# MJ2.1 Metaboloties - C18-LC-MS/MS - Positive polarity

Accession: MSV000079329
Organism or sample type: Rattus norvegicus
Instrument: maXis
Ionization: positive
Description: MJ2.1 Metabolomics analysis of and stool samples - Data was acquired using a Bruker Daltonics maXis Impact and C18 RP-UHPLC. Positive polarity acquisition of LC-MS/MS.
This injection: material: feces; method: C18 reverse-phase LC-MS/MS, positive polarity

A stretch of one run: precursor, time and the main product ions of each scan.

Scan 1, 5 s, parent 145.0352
[56.9653,55] [84.9598,999] [97.0077,70] [102.9703,346] [120.9809,225] [121.9663,66] [122.0192,791] [138.9914,37]

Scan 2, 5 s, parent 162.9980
[80.9452,138] [84.9598,407] [98.9555,37] [102.9703,147] [115.9699,37] [116.9661,493] [120.9808,87] [139.9822,999] [140.0298,223] [140.9823,47]

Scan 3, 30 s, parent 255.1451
[69.0339,404] [70.0655,307] [81.0337,377] [111.0442,279] [129.0547,389] [140.0818,308] [156.0657,283] [196.0965,999] [236.1284,379] [255.1424,619]

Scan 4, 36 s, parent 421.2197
[257.2534,10] [403.2086,100] [421.2196,999]

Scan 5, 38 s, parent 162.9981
[80.9451,111] [84.9598,441] [98.9557,51] [102.9703,157] [116.9661,555] [120.9811,98] [134.0126,45] [139.9822,999] [140.0297,245] [140.9827,51]

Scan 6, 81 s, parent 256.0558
[84.9597,151] [107.0492,410] [140.0683,488] [176.9387,73] [204.9338,50] [215.0295,163] [232.9285,170] [233.0406,86] [245.0322,83] [256.0560,999]

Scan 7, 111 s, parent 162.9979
[80.9452,107] [84.9598,402] [98.9555,58] [102.9701,131] [116.9661,548] [120.9807,74] [138.9859,41] [139.9821,999] [140.0297,180] [140.9822,44]

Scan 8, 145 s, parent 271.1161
[70.0655,123] [84.0807,97] [84.9597,88] [86.0965,137] [192.9104,151] [210.9216,126] [238.9174,75] [248.9007,120] [251.7965,75] [271.1157,999]

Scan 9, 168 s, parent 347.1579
[86.0965,59] [119.0856,15] [145.1009,21] [148.0734,40] [180.1021,49] [204.0632,432] [205.0669,22] [247.1444,23] [311.1993,18] [347.1578,999]

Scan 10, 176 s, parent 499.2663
[70.0655,83] [72.0810,78] [84.0809,64] [86.0968,85] [120.0806,68] [150.9557,45] [244.0966,44] [411.2155,88] [475.2655,55] [499.2668,999]

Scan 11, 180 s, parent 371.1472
[88.0757,43] [148.0757,140] [166.0863,999] [167.0900,58] [273.1594,53] [291.1698,85] [371.1468,163]

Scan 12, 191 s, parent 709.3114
[299.1384,53] [359.1596,56] [377.1706,999] [378.1738,56] [466.2322,364] [484.2453,252] [502.2548,828] [503.2567,78] [591.3149,155] [609.3240,221]

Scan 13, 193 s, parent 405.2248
[70.0653,93] [81.0700,62] [84.0810,67] [93.0698,66] [107.0489,56] [126.0911,84] [180.1018,73] [369.2421,65] [386.2442,82] [405.2292,999]

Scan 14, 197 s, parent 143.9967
[56.9652,125] [79.0180,478] [84.9598,999] [88.0232,392] [97.0076,67] [102.9702,335] [120.0236,105] [120.9808,227] [121.9660,62] [122.0192,456]

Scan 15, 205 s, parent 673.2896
[285.1593,51] [343.1653,372] [344.1730,999] [345.1762,95] [469.2570,72] [548.2058,81] [673.2899,301]

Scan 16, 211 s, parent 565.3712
[70.0655,23] [72.0813,16] [84.0813,19] [86.0968,22] [180.1027,25] [182.1416,16] [287.9004,15] [379.2482,27] [550.3668,15] [565.3740,999]

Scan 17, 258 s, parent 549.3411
[299.1748,438] [300.1825,999] [301.1867,92] [424.2596,97] [425.2671,143] [426.2725,30] [549.3418,499]

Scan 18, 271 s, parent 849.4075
[126.0910,36] [197.8181,33] [328.0819,386] [343.1645,53] [432.1442,999] [433.1450,67] [524.5662,40] [599.2382,227] [724.3218,268] [849.4145,219]

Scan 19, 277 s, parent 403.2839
[95.0854,151] [107.0855,166] [159.1170,223] [177.1271,137] [349.2526,263] [367.2639,777] [368.2675,132] [385.2747,999] [386.2789,183] [403.2867,591]

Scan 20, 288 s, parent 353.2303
[121.1010,74] [135.1172,73] [147.1169,116] [215.1797,146] [261.1843,79] [271.2047,107] [289.2160,144] [299.2000,236] [335.2183,103] [353.2293,999]

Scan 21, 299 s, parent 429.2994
[81.0699,380] [95.0854,462] [107.0855,671] [121.1011,616] [133.1012,337] [177.1636,752] [239.1269,351] [393.2786,659] [411.2881,999] [429.3051,521]

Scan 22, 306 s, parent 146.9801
[64.9276,177] [105.0698,39] [105.9536,60] [121.9660,33] [122.0193,31] [123.9643,999] [124.0148,249] [142.0251,52] [146.9803,34]

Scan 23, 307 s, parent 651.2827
[180.1018,265] [333.1260,102] [347.1046,176] [359.1056,191] [365.1159,999] [366.1186,73] [377.1160,70] [472.1889,191] [526.1999,63] [651.2837,344]

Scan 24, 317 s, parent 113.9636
[70.0291,54] [71.0293,999] [72.9373,581] [80.0345,298] [90.0007,76] [90.9477,446] [91.0010,76] [99.0060,64] [108.9583,136] [113.9634,89]

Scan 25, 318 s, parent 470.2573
[93.0698,55] [153.0911,74] [291.1948,161] [357.2790,46] [371.2957,54] [381.2784,104] [399.2889,274] [429.2306,243] [447.2417,999] [448.2451,119]

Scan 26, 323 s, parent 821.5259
[413.2648,148] [429.2364,999] [430.2422,960] [431.2346,489] [447.2418,979] [448.2456,262] [465.2514,580] [466.2564,140] [624.8737,125] [821.5253,227]

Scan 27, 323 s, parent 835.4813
[355.1712,195] [371.1660,147] [385.1460,78] [387.1616,111] [409.1818,132] [427.1929,189] [445.2034,999] [446.2085,135] [463.2133,220] [835.4819,608]

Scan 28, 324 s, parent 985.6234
[345.1822,179] [470.2654,139] [508.3416,130] [532.3416,169] [550.3519,999] [551.3547,120] [568.3644,200] [595.3494,224] [675.4348,309] [693.4451,294]

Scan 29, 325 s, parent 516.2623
[411.2187,52] [429.2310,266] [430.2337,35] [447.2416,956] [448.2453,112] [465.2523,999] [466.2563,100] [493.2465,86]

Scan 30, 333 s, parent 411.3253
[69.0702,258] [81.0700,291] [95.0856,306] [109.1013,359] [119.0853,255] [135.0802,339] [175.1117,999] [201.1629,351] [215.1433,294] [327.2317,303]

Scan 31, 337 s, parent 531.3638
[59.0677,16] [156.9013,17] [333.1493,20] [354.1968,21] [379.2476,28] [513.3585,134] [531.3699,999]

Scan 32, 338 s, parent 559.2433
[83.0856,35] [126.0913,34] [312.0855,36] [330.0966,188] [434.1595,999] [435.1626,140] [559.2434,152]

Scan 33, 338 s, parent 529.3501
[77.9090,18] [95.9451,23] [139.1354,21] [165.1371,22] [493.3232,42] [511.3366,105] [520.0885,25] [529.3529,999]

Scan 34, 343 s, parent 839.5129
[409.1824,164] [411.1978,999] [412.2010,137] [427.1921,157] [429.2083,999] [430.2119,132] [445.2038,127] [446.2064,167] [447.2152,153] [839.5113,130]

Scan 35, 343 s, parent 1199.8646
[413.2660,197] [414.2698,145] [415.2818,999] [416.2841,129] [433.2927,43]

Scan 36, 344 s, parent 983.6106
[180.1024,46] [506.3253,564] [507.3291,45] [548.3337,122] [566.3482,999] [567.3511,159] [631.4109,52] [673.4177,55] [691.4308,378] [692.4387,44]

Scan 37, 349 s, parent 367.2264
[81.0698,229] [90.9765,201] [95.0854,293] [109.1011,279] [173.0969,999] [199.1120,228] [211.1126,280] [213.1268,202] [225.1275,709] [349.2185,242]

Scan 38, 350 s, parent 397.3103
[81.0700,154] [95.0854,361] [109.1010,271] [201.1275,304] [215.1432,323] [233.1534,298] [287.2008,349] [315.2310,138] [379.3010,388] [397.3126,999]

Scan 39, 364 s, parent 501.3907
[122.8510,49] [161.1310,74] [193.1195,236] [292.0977,96] [331.2605,999] [332.2690,62] [463.0526,73] [483.3440,321]

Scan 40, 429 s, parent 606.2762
[133.9620,63] [180.0594,73] [335.2249,106] [353.2375,589] [371.2470,70] [448.3016,70] [458.2430,70] [485.2939,999] [503.3076,456] [565.2477,524]

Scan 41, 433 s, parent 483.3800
[89.0597,13] [191.1046,12] [192.1081,11] [193.1201,107] [313.2496,107] [321.2742,13] [331.2599,131] [441.3368,21] [442.3358,9] [483.3809,999]

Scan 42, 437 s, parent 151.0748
[87.0040,407] [88.0042,999] [88.0230,204] [96.0093,88] [97.0095,890] [106.0147,90] [111.0201,267] [115.9639,170] [133.9746,105] [138.9799,100]

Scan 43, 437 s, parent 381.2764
[72.0347,34] [107.0850,33] [111.0062,28] [135.1633,33] [229.1565,75] [306.3584,32] [363.3078,40] [381.2766,999]

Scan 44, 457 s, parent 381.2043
[116.9717,301] [173.0105,311] [174.9900,463] [177.0057,293] [185.0105,145] [189.0049,500] [199.0265,242] [203.0208,245] [317.1622,999] [335.1727,669]

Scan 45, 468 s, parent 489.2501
[181.0520,208] [189.0050,182] [213.0422,278] [217.0370,270] [227.0582,254] [231.0526,272] [263.0577,324] [351.1833,259] [353.1983,176] [489.2509,999]

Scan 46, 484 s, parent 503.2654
[181.0522,147] [189.0052,180] [213.0414,214] [217.0368,175] [227.0577,229] [231.0521,159] [277.0718,220] [281.1036,130] [351.1830,323] [503.2661,999]

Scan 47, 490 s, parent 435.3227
[51.9049,30] [64.0091,31] [125.8435,32] [138.0646,31] [153.0546,232] [331.8885,34] [435.3232,999]

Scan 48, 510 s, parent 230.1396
[118.9493,80] [120.9647,324] [121.9723,593] [136.9598,123] [148.0867,130] [165.9626,668] [184.8891,68] [187.1416,58] [188.9781,56] [230.1412,999]
